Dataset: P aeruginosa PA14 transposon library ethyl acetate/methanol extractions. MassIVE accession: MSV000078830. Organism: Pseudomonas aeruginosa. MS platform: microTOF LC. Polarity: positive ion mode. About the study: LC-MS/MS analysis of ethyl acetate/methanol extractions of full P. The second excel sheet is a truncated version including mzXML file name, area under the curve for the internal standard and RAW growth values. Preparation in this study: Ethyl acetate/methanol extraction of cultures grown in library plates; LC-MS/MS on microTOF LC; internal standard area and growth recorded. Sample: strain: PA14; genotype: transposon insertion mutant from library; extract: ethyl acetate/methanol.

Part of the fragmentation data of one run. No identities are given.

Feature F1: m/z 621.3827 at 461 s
Top [over 60%]: [313.180]
Mid [5 to 25%]: [94.065, 311.311, 315.177, 393.216, 402.369, 438.525, 481.481, 506.454, 515.329, 552.272, 553.393, 554.403, 555.404, 574.359, 580.362, 582.468, 619.366]

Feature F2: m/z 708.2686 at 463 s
Top [over 60%]: [667.238]
High [25 to 60%]: [668.240, 669.235]
Mid [5 to 25%]: [260.170, 299.022, 317.041, 333.059, 383.087, 384.083, 433.118, 651.208, 670.231]
Low [up to 5%]: [237.096, 238.951, 301.028, 399.101, 400.122, 686.250]

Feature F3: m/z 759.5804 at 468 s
Top [over 60%]: [759.573]
Mid [5 to 25%]: [142.950, 179.975, 184.068, 211.130, 287.180, 300.222, 333.314, 371.162, 373.080, 405.200, 423.204, 461.400, 478.241, 535.327, 647.461, 648.453, 649.446]

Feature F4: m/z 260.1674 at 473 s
Top [over 60%]: [175.060]
High [25 to 60%]: [190.072]
Mid [5 to 25%]: [136.074, 146.061, 147.066, 155.075, 158.066, 159.059, 162.059, 174.056, 176.035, 186.055, 188.073, 198.081, 200.104, 242.150, 258.143]

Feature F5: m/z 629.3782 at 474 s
Top [over 60%]: [185.096, 284.148, 286.182, 318.284, 455.402]

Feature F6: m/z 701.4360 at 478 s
Top [over 60%]: [701.435]
Mid [5 to 25%]: [213.144, 226.954, 362.652, 439.272, 445.775, 639.582, 663.563, 685.580, 698.529, 699.020, 699.586]
Low [up to 5%]: [244.151, 258.145, 369.028]

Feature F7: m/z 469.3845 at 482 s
Top [over 60%]: [368.353]
High [25 to 60%]: [311.293]
Mid [5 to 25%]: [85.058, 102.089, 287.178, 328.324, 329.320, 354.326, 369.357, 370.377, 420.155]

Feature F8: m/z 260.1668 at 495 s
Top [over 60%]: [175.064, 260.169]
Mid [5 to 25%]: [133.055, 147.063, 159.077, 162.061, 176.076, 186.056, 187.052, 188.070, 189.077, 200.081, 258.150]
Low [up to 5%]: [146.057, 158.061, 172.078, 231.891]

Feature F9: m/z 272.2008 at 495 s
Top [over 60%]: [272.202]
High [25 to 60%]: [159.067, 270.191]
Mid [5 to 25%]: [130.063, 146.053, 147.064, 160.071, 172.079, 175.059, 181.081, 183.059, 184.075, 185.081, 186.081, 187.093, 188.073]

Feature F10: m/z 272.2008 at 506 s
Top [over 60%]: [272.198]
High [25 to 60%]: [159.069, 184.074, 270.186]
Mid [5 to 25%]: [118.067, 131.074, 146.060, 167.072, 168.082, 170.092, 172.072, 175.062, 185.082, 186.084, 200.098, 229.151, 256.116, 270.303]
